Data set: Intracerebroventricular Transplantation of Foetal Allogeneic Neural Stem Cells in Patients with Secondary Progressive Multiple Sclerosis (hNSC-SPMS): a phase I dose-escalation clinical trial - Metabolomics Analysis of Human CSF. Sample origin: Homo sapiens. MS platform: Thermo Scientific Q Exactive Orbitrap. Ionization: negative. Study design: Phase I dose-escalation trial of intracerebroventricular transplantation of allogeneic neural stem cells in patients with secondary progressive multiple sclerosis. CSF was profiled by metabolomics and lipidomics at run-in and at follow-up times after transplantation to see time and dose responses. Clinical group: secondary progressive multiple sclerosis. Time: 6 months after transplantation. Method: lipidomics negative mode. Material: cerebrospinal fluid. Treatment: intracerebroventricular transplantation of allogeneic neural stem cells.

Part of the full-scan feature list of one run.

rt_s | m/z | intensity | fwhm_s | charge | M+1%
69 | 158.0712 | 1.2e4 | 3 | - | -
69 | 191.1281 | 1.2e4 | 10 | - | -
69 | 126.9037 | 7.9e3 | 3 | - | -
70 | 594.1228 | 2.9e4 | 7 | 1 | 57
70 | 216.1138 | 2.5e4 | 60 | - | -
70 | 196.0973 | 2.0e4 | 30 | - | -
70 | 322.1773 | 1.6e4 | 9 | - | -
70 | 202.9028 | 1.6e4 | 17 | - | -
70 | 281.1873 | 1.5e4 | 20 | - | -
70 | 245.1404 | 1.4e4 | 3 | - | -
70 | 238.1445 | 1.4e4 | 3 | - | -
70 | 146.0600 | 1.1e4 | 3 | - | -
70 | 223.0811 | 5.3e4 | 7 | - | -
70 | 210.1243 | 3.7e4 | 63 | - | -
70 | 236.1044 | 1.7e4 | 8 | - | -
70 | 160.0872 | 1.1e4 | 4 | - | -
70 | 154.0610 | 1.1e4 | 3 | - | -
70 | 145.0607 | 8.7e3 | 4 | - | -
71 | 169.0974 | 6.3e4 | 127 | - | -
71 | 241.1192 | 1.7e4 | 9 | - | -
71 | 447.0822 | 1.6e4 | 32 | - | -
71 | 445.2962 | 1.3e4 | 3 | - | -
71 | 226.1199 | 1.3e4 | 2 | - | -
71 | 147.0665 | 1.1e4 | 2 | - | -
71 | 301.0055 | 2.9e4 | 9 | - | -
71 | 372.0660 | 1.6e4 | 12 | - | -
71 | 297.1821 | 1.3e4 | 4 | - | -
71 | 276.1358 | 1.3e4 | 3 | - | -
71 | 160.0507 | 1.2e4 | 3 | - | -
71 | 296.1615 | 1.2e4 | 2 | - | -
71 | 142.0497 | 1.2e4 | 4 | - | -
71 | 174.9537 | 1.1e4 | 5 | - | -
71 | 158.9381 | 3.7e4 | 61 | - | -
71 | 225.3774 | 2.4e4 | 7 | - | -
71 | 187.1081 | 1.4e4 | 35 | - | -
71 | 400.9987 | 1.1e4 | 2 | - | -
71 | 200.0926 | 1.1e4 | 4 | - | -
71 | 146.0235 | 1.0e4 | 4 | - | -
72 | 140.0705 | 8.0e4 | 7 | - | -
72 | 192.1020 | 1.9e4 | 11 | - | -
72 | 179.1181 | 1.4e4 | 41 | - | -
72 | 595.1002 | 1.2e4 | 7 | - | -
72 | 194.9813 | 1.1e4 | 4 | - | -
72 | 194.1297 | 9.9e3 | 5 | - | -
72 | 165.0771 | 9.3e3 | 3 | - | -
72 | 129.0545 | 9.0e3 | 4 | - | -
72 | 128.0340 | 8.7e3 | 3 | - | -
72 | 193.0977 | 5.5e4 | 94 | - | -
72 | 253.2170 | 2.8e4 | 29 | - | -
72 | 200.0821 | 1.8e4 | 8 | - | -
72 | 462.1381 | 1.3e4 | 5 | - | -
72 | 361.0128 | 1.2e4 | 4 | - | -
73 | 157.0347 | 5.2e4 | 41 | - | -
73 | 175.0869 | 3.1e4 | 66 | - | -
73 | 268.1666 | 1.5e4 | 4 | - | -
73 | 282.9947 | 1.4e4 | 4 | - | -
73 | 134.0599 | 1.1e4 | 15 | - | -
73 | 294.1456 | 1.1e4 | 3 | - | -
73 | 320.1977 | 1.3e4 | 8 | - | -
73 | 192.9580 | 9.9e3 | 4 | - | -
73 | 249.1239 | 1.5e4 | 5 | - | -
73 | 183.1021 | 1.1e4 | 6 | - | -
73 | 189.1239 | 1.1e4 | 4 | - | -
74 | 137.0708 | 9.4e4 | 2 | - | -
74 | 225.1598 | 2.1e4 | 12 | - | -
74 | 218.0937 | 1.4e4 | 11 | - | -
74 | 245.1508 | 1.4e4 | 3 | - | -
74 | 197.1538 | 1.3e4 | 8 | - | -
74 | 231.1135 | 1.1e4 | 3 | - | -
74 | 202.1439 | 9.0e3 | 3 | - | -
74 | 167.1179 | 1.6e4 | 16 | - | -
74 | 231.0901 | 1.6e4 | 6 | - | -
74 | 276.1715 | 1.2e4 | 5 | - | -
74 | 522.0834 | 9.4e3 | 4 | - | -
75 | 281.2491 | 1.7e4 | 5 | - | -
75 | 240.1357 | 1.4e4 | 7 | - | -
75 | 466.1118 | 1.4e4 | 8 | - | -
75 | 185.0820 | 1.1e4 | 10 | - | -
75 | 158.0713 | 1.1e4 | 7 | - | -
75 | 251.1509 | 1.1e4 | 4 | - | -
75 | 497.1671 | 2.7e4 | 15 | - | -
75 | 377.9852 | 1.8e4 | 11 | - | -
75 | 595.1219 | 1.1e4 | 3 | - | -
75 | 131.0349 | 8.8e3 | 4 | - | -
76 | 201.3221 | 1.7e4 | 6 | - | -
76 | 160.0970 | 9.2e3 | 2 | - | -
76 | 244.9980 | 9.1e3 | 2 | - | -
76 | 190.9853 | 1.5e4 | 13 | - | -
76 | 189.9786 | 1.4e4 | 3 | - | -
76 | 329.0213 | 1.6e4 | 5 | - | -
76 | 279.1461 | 1.2e4 | 3 | - | -
76 | 508.1218 | 1.1e4 | 7 | - | -
76 | 174.9537 | 9.9e3 | 5 | - | -
77 | 374.9918 | 2.0e4 | 18 | - | -
77 | 498.0934 | 1.4e4 | 8 | - | -
77 | 400.9988 | 1.3e4 | 6 | - | -
77 | 153.1023 | 8.0e4 | 9 | - | -
77 | 140.0705 | 7.8e4 | 6 | - | -
77 | 147.0664 | 1.6e4 | 6 | - | -
77 | 399.0403 | 1.5e4 | 4 | - | -
77 | 320.0334 | 1.3e4 | 4 | - | -
78 | 195.1134 | 7.0e4 | 117 | - | -
78 | 146.9648 | 5.7e4 | 15 | - | -
78 | 148.0757 | 4.2e4 | 10 | - | -
78 | 279.1719 | 2.1e4 | 10 | - | -
78 | 177.9675 | 1.2e4 | 8 | - | -
78 | 203.9043 | 1.1e4 | 2 | - | -
78 | 128.0340 | 9.8e3 | 4 | - | -
78 | 178.0866 | 8.2e3 | 2 | - | -
78 | 447.0643 | 2.3e4 | 10 | - | -
78 | 238.9899 | 2.3e4 | 11 | - | -
78 | 267.1356 | 1.8e4 | 6 | - | -
78 | 169.0608 | 1.4e4 | 13 | - | -
78 | 139.0752 | 8.8e3 | 5 | - | -
78 | 146.0348 | 8.5e3 | 2 | - | -
78 | 157.1224 | 6.4e4 | 13 | - | -
78 | 157.0972 | 5.3e4 | 59 | - | -
78 | 198.1129 | 3.3e4 | 39 | - | -
78 | 206.1293 | 2.2e4 | 54 | - | -
78 | 189.0063 | 1.9e4 | 3 | - | -
78 | 182.1008 | 1.4e4 | 22 | - | -
78 | 372.0661 | 1.3e4 | 6 | - | -
78 | 172.1414 | 1.2e4 | 8 | - | -
78 | 187.0975 | 8.3e3 | 5 | - | -
79 | 183.1132 | 1.0e5 | 113 | - | -
79 | 301.1442 | 1.7e4 | 9 | - | -
79 | 306.1819 | 1.3e4 | 10 | - | -
79 | 141.0738 | 9.0e3 | 7 | - | -
79 | 137.0708 | 9.6e4 | 2 | - | -
79 | 299.0511 | 2.1e4 | 8 | - | -
79 | 202.1077 | 1.8e4 | 17 | - | -
79 | 268.1666 | 1.8e4 | 4 | - | -
79 | 173.0817 | 1.4e4 | 4 | - | -
79 | 154.1056 | 1.3e4 | 5 | - | -
79 | 164.0900 | 1.3e4 | 3 | - | -
79 | 170.0715 | 8.8e3 | 4 | - | -
80 | 149.0709 | 8.1e4 | 52 | - | -
80 | 248.0794 | 5.6e4 | 15 | - | -
80 | 233.1292 | 2.3e4 | 22 | - | -
80 | 158.0812 | 2.1e4 | 8 | - | -
80 | 188.0095 | 1.4e4 | 12 | - | -
80 | 200.7280 | 1.4e4 | 7 | - | -
80 | 145.0508 | 1.3e4 | 5 | - | -
80 | 322.0625 | 1.3e4 | 9 | - | -
80 | 400.9448 | 1.2e4 | 3 | - | -
80 | 223.3796 | 8.1e4 | 3 | - | -
80 | 143.0451 | 7.8e4 | 4 | - | -
80 | 210.1127 | 2.6e4 | 13 | - | -
80 | 280.1665 | 2.1e4 | 9 | - | -
80 | 305.0312 | 2.0e4 | 12 | - | -
80 | 360.0166 | 1.8e4 | 26 | - | -
80 | 282.9945 | 1.7e4 | 4 | - | -
80 | 142.0497 | 1.4e4 | 9 | - | -
80 | 361.0126 | 1.3e4 | 5 | - | -
80 | 478.2523 | 1.3e4 | 4 | - | -
80 | 143.0813 | 1.2e4 | 9 | - | -
80 | 355.0005 | 1.2e4 | 4 | - | -
80 | 153.1021 | 7.9e4 | 2 | - | -
80 | 447.1343 | 5.7e4 | 6 | - | -
80 | 139.0866 | 3.9e4 | 59 | - | -
80 | 255.1349 | 3.4e4 | 94 | - | -
80 | 224.1282 | 2.8e4 | 8 | - | -
80 | 284.1619 | 2.8e4 | 45 | - | -
80 | 387.0267 | 1.6e4 | 4 | - | -
80 | 130.0648 | 1.1e4 | 4 | - | -
80 | 133.0759 | 9.9e3 | 8 | - | -
81 | 171.1382 | 5.5e4 | 59 | - | -
81 | 204.0259 | 3.7e4 | 60 | - | -
81 | 228.1237 | 2.4e4 | 25 | - | -
81 | 144.1019 | 1.8e4 | 19 | - | -
81 | 289.1667 | 1.8e4 | 12 | - | -
81 | 141.0524 | 9.5e3 | 7 | - | -
81 | 138.0912 | 7.3e3 | 7 | - | -
81 | 223.1331 | 4.1e4 | 6 | - | -
81 | 376.9876 | 3.3e4 | 29 | - | -
81 | 242.2209 | 2.3e4 | 7 | - | -
81 | 320.0332 | 1.9e4 | 5 | - | -
81 | 522.0829 | 1.3e4 | 4 | - | -
81 | 126.9999 | 1.0e4 | 5 | - | -
82 | 158.9745 | 1.0e5 | 24 | - | -
82 | 140.0705 | 7.5e4 | 2 | - | -
82 | 228.2049 | 2.7e4 | 11 | - | -
82 | 227.1651 | 2.6e4 | 60 | - | -
82 | 194.0815 | 1.5e4 | 16 | - | -
82 | 595.1002 | 1.4e4 | 3 | - | -
82 | 226.9868 | 7.3e4 | 6 | - | -
82 | 148.0757 | 4.5e4 | 3 | - | -
82 | 255.0547 | 3.2e4 | 6 | - | -
82 | 261.1356 | 2.6e4 | 6 | - | -
82 | 257.1510 | 2.6e4 | 17 | - | -
82 | 219.0073 | 2.4e4 | 31 | - | -
82 | 279.1718 | 2.3e4 | 4 | - | -
82 | 284.1699 | 1.4e4 | 13 | - | -
82 | 182.1176 | 1.4e4 | 15 | - | -
82 | 179.1179 | 1.1e4 | 3 | - | -
82 | 185.0820 | 9.1e3 | 4 | - | -
83 | 137.0708 | 9.5e4 | 4 | 1 | 11
83 | 223.1189 | 6.0e4 | 7 | - | -
83 | 222.9328 | 5.3e4 | 3 | - | -
83 | 377.0581 | 5.2e4 | 6 | - | -
83 | 161.0711 | 3.2e4 | 64 | - | -
83 | 235.1200 | 3.1e4 | 4 | - | -
83 | 226.1439 | 3.0e4 | 17 | - | -
83 | 171.1130 | 3.0e4 | 54 | - | -
83 | 227.1399 | 2.7e4 | 60 | - | -
83 | 399.0400 | 2.4e4 | 4 | - | -
83 | 264.1716 | 2.1e4 | 5 | - | -
83 | 242.1395 | 2.1e4 | 5 | - | -
83 | 266.1505 | 2.1e4 | 3 | - | -
83 | 179.1013 | 1.8e4 | 17 | - | -
83 | 147.0665 | 1.2e4 | 3 | - | -
83 | 150.0662 | 9.0e4 | 10 | - | -
83 | 140.0705 | 8.8e4 | 7 | - | -
83 | 270.1464 | 2.8e4 | 10 | - | -
83 | 281.1511 | 2.3e4 | 9 | - | -
83 | 301.0057 | 2.3e4 | 4 | - | -
83 | 168.0658 | 2.2e4 | 6 | - | -
83 | 377.9852 | 2.1e4 | 3 | - | -
83 | 294.1824 | 1.9e4 | 5 | - | -
83 | 195.0773 | 1.7e4 | 15 | - | -
83 | 157.0609 | 1.5e4 | 25 | - | -
83 | 298.1768 | 1.4e4 | 3 | - | -
83 | 353.0138 | 1.4e4 | 4 | - | -
83 | 188.0094 | 1.4e4 | 4 | - | -
83 | 157.0346 | 5.0e4 | 48 | 1 | 19
83 | 227.0037 | 3.6e4 | 5 | - | -
83 | 229.1097 | 2.2e4 | 8 | - | -
83 | 227.9862 | 1.4e4 | 2 | - | -
83 | 129.0909 | 1.1e4 | 4 | - | -
83 | 134.0711 | 9.3e3 | 4 | - | -
83 | 158.0713 | 7.3e3 | 2 | - | -
84 | 225.1598 | 2.5e4 | 4 | - | -
84 | 281.1872 | 1.4e4 | 4 | - | -
84 | 162.0185 | 1.2e4 | 2 | - | -
84 | 199.1331 | 3.4e4 | 20 | - | -
84 | 239.1602 | 1.8e4 | 2 | - | -
84 | 160.9344 | 1.7e4 | 3 | - | -
84 | 231.1338 | 1.7e4 | 4 | - | -
85 | 202.0288 | 8.2e4 | 9 | - | -
85 | 238.9899 | 2.9e4 | 5 | - | -
85 | 211.1332 | 2.7e4 | 9 | - | -
85 | 305.0313 | 2.5e4 | 3 | - | -
85 | 322.1773 | 2.1e4 | 3 | - | -
85 | 156.0656 | 1.9e4 | 4 | - | -
85 | 149.0597 | 9.1e3 | 3 | - | -
85 | 431.1232 | 2.9e4 | 12 | - | -
85 | 143.0702 | 2.5e4 | 90 | - | -
85 | 171.0766 | 2.0e4 | 2 | - | -
85 | 178.0610 | 1.6e4 | 3 | - | -
85 | 156.0557 | 1.1e4 | 2 | - | -
85 | 375.0421 | 3.0e4 | 4 | - | -
85 | 196.0972 | 2.3e4 | 7 | - | -
85 | 156.1020 | 1.7e4 | 52 | - | -
85 | 154.1057 | 9.0e3 | 4 | - | -
86 | 213.1492 | 4.0e4 | 87 | - | -
86 | 203.0288 | 9.5e4 | 56 | - | -
86 | 163.0866 | 6.7e4 | 3 | - | -
86 | 191.9831 | 4.7e4 | 74 | - | -
86 | 302.0782 | 4.2e4 | 7 | - | -
87 | 322.0509 | 1.0e5 | 5 | - | -
87 | 151.0052 | 8.2e4 | 5 | - | -
87 | 137.0708 | 8.0e4 | 4 | - | -
87 | 150.9876 | 5.3e4 | 7 | - | -
87 | 222.3177 | 4.7e4 | 5 | - | -
87 | 168.0186 | 2.9e4 | 6 | - | -
87 | 132.0442 | 2.0e4 | 13 | - | -
87 | 168.0018 | 1.9e4 | 15 | - | -
87 | 126.9036 | 1.7e4 | 5 | - | -
87 | 221.0484 | 7.7e4 | 7 | - | -
87 | 143.0450 | 7.3e4 | 7 | - | -
87 | 355.9986 | 5.5e4 | 7 | - | -
87 | 177.1025 | 3.6e4 | 67 | - | -
87 | 166.9927 | 3.1e4 | 11 | - | -
87 | 144.0654 | 1.9e4 | 31 | - | -
87 | 145.0760 | 1.6e4 | 78 | - | -
87 | 169.0161 | 1.5e4 | 7 | - | -
88 | 242.0384 | 8.2e4 | 4 | - | -
88 | 146.9647 | 7.1e4 | 8 | - | -
88 | 192.9805 | 5.4e4 | 5 | - | -
88 | 403.0528 | 4.1e4 | 5 | - | -
88 | 243.0354 | 4.0e4 | 17 | - | -
88 | 201.0613 | 3.8e4 | 55 | - | -
88 | 430.6856 | 3.5e4 | 5 | - | -
88 | 199.1082 | 2.5e4 | 14 | - | -
88 | 216.1229 | 2.2e4 | 7 | - | -
88 | 422.8493 | 2.1e4 | 3 | - | -
88 | 223.6772 | 7.7e4 | 4 | - | -
88 | 323.0474 | 7.2e4 | 4 | - | -
88 | 157.1223 | 6.8e4 | 10 | - | -
88 | 168.1134 | 1.6e4 | 11 | - | -
89 | 283.0855 | 8.9e4 | 7 | - | -
89 | 224.6716 | 4.7e4 | 7 | - | -
89 | 206.9961 | 8.6e4 | 6 | - | -
89 | 174.0009 | 2.1e4 | 8 | - | -
89 | 157.0860 | 3.6e4 | 111 | - | -
89 | 155.0815 | 3.4e4 | 50 | - | -
89 | 171.0192 | 2.3e4 | 4 | - | -
89 | 156.0656 | 1.8e4 | 4 | - | -
90 | 300.0439 | 3.9e4 | 9 | - | -
90 | 209.0932 | 2.3e4 | 5 | - | -
90 | 217.1088 | 2.2e4 | 18 | - | -
90 | 189.0773 | 1.6e4 | 12 | - | -
90 | 127.0500 | 1.3e4 | 3 | - | -
90 | 218.0061 | 9.9e4 | 106 | - | -
90 | 317.0545 | 2.3e4 | 4 | - | -
91 | 236.9770 | 4.2e4 | 61 | - | -
91 | 185.0924 | 2.4e4 | 5 | - | -
91 | 151.0601 | 2.3e4 | 25 | - | -
91 | 478.2527 | 2.1e4 | 16 | - | -
91 | 137.0708 | 8.8e4 | 5 | - | -
91 | 163.0867 | 7.2e4 | 49 | - | -
91 | 167.0816 | 6.8e4 | 9 | - | -
91 | 140.0817 | 2.3e4 | 4 | - | -
91 | 222.3177 | 2.2e4 | 4 | - | -
91 | 179.0929 | 1.8e4 | 29 | - | -
91 | 355.0005 | 1.7e4 | 3 | - | -
91 | 168.0018 | 1.5e4 | 28 | - | -
91 | 129.0544 | 1.4e4 | 4 | - | -
91 | 134.0347 | 1.1e4 | 9 | - | -
91 | 262.1558 | 4.1e4 | 51 | - | -
91 | 165.1023 | 3.0e4 | 32 | - | -
91 | 154.0498 | 2.3e4 | 8 | - | -
91 | 144.1018 | 1.8e4 | 29 | - | -
91 | 144.0555 | 1.5e4 | 15 | - | -
91 | 174.9537 | 1.3e4 | 12 | - | -
91 | 142.0498 | 1.2e4 | 4 | - | -
92 | 359.0149 | 7.8e4 | 74 | 1 | 33
92 | 238.6784 | 4.7e4 | 4 | - | -
92 | 377.9851 | 2.9e4 | 3 | - | -
92 | 201.3221 | 2.5e4 | 5 | - | -
92 | 329.0211 | 2.2e4 | 4 | - | -
92 | 235.1449 | 2.0e4 | 41 | - | -
92 | 189.0066 | 1.8e4 | 30 | - | -
92 | 187.1079 | 1.4e4 | 9 | - | -
92 | 184.1081 | 1.0e4 | 2 | - | -
92 | 253.1555 | 2.1e4 | 22 | - | -
92 | 264.1353 | 2.0e4 | 7 | - | -
92 | 218.9987 | 1.4e4 | 24 | - | -
92 | 126.9037 | 1.4e4 | 9 | - | -
93 | 317.9767 | 1.7e4 | 23 | - | -
93 | 238.1198 | 1.4e4 | 13 | - | -
93 | 500.0899 | 1.4e4 | 9 | - | -
93 | 143.0814 | 1.2e4 | 2 | - | -
93 | 188.0096 | 1.1e4 | 13 | - | -
93 | 211.1332 | 2.7e4 | 15 | - | -
93 | 193.1086 | 1.7e4 | 2 | - | -
93 | 277.1563 | 1.6e4 | 3 | - | -
93 | 223.0814 | 3.3e4 | 26 | - | -
93 | 222.9344 | 2.5e4 | 5 | - | -
93 | 227.1398 | 2.0e4 | 22 | - | -
93 | 245.1507 | 1.6e4 | 26 | - | -
93 | 344.9988 | 1.2e4 | 14 | - | -
93 | 299.6207 | 1.2e4 | 2 | - | -
93 | 178.0866 | 1.1e4 | 7 | - | -
93 | 171.0766 | 1.1e4 | 2 | - | -
94 | 241.1808 | 3.3e4 | 43 | - | -
94 | 360.0470 | 3.0e4 | 4 | - | -
94 | 194.0928 | 2.5e4 | 44 | - | -
94 | 284.0305 | 1.6e4 | 24 | - | -
94 | 212.1402 | 1.3e4 | 11 | - | -
94 | 247.1200 | 1.1e4 | 4 | - | -
94 | 171.0666 | 1.1e4 | 15 | - | -
94 | 158.9381 | 3.0e4 | 34 | - | -
94 | 361.0448 | 1.8e4 | 5 | - | -
94 | 571.1113 | 1.4e4 | 8 | - | -
94 | 238.8918 | 1.4e4 | 5 | - | -
94 | 389.2912 | 1.1e4 | 5 | - | -
94 | 573.1086 | 9.2e3 | 2 | - | -
95 | 240.1607 | 1.1e4 | 9 | - | -
95 | 127.0500 | 9.7e3 | 5 | - | -
95 | 226.0066 | 4.7e4 | 14 | - | -
95 | 218.0934 | 1.0e4 | 4 | - | -
95 | 271.9409 | 9.2e3 | 5 | - | -
95 | 299.1501 | 7.7e3 | 4 | - | -
96 | 318.9947 | 1.3e4 | 7 | - | -
96 | 179.1012 | 1.0e4 | 8 | - | -
96 | 223.3794 | 2.4e4 | 4 | - | -
96 | 197.1539 | 1.2e4 | 7 | - | -
96 | 361.0125 | 1.1e4 | 7 | - | -
97 | 378.9837 | 1.1e4 | 8 | - | -
97 | 186.1574 | 8.9e3 | 4 | - | -
97 | 183.1382 | 1.0e4 | 3 | - | -
97 | 238.9573 | 8.1e3 | 3 | - | -
98 | 341.2080 | 9.7e3 | 4 | - | -
98 | 138.0661 | 9.6e3 | 14 | - | -
98 | 245.1403 | 7.4e3 | 5 | - | -
98 | 302.0813 | 2.7e4 | 4 | - | -
98 | 246.1248 | 2.0e4 | 27 | - | -
98 | 152.9670 | 1.4e4 | 7 | - | -
98 | 139.0753 | 1.1e4 | 4 | - | -
98 | 308.1974 | 1.0e4 | 4 | - | -
98 | 157.0508 | 9.6e3 | 2 | - | -
98 | 128.0340 | 9.0e3 | 10 | - | -
98 | 307.1918 | 2.9e4 | 8 | - | -
98 | 192.0770 | 1.5e4 | 25 | - | -
98 | 427.0501 | 1.2e4 | 3 | - | -
98 | 146.0811 | 1.0e4 | 5 | - | -
98 | 313.1773 | 8.4e3 | 4 | - | -
98 | 305.1622 | 7.6e3 | 3 | - | -
99 | 241.1557 | 2.1e4 | 28 | - | -
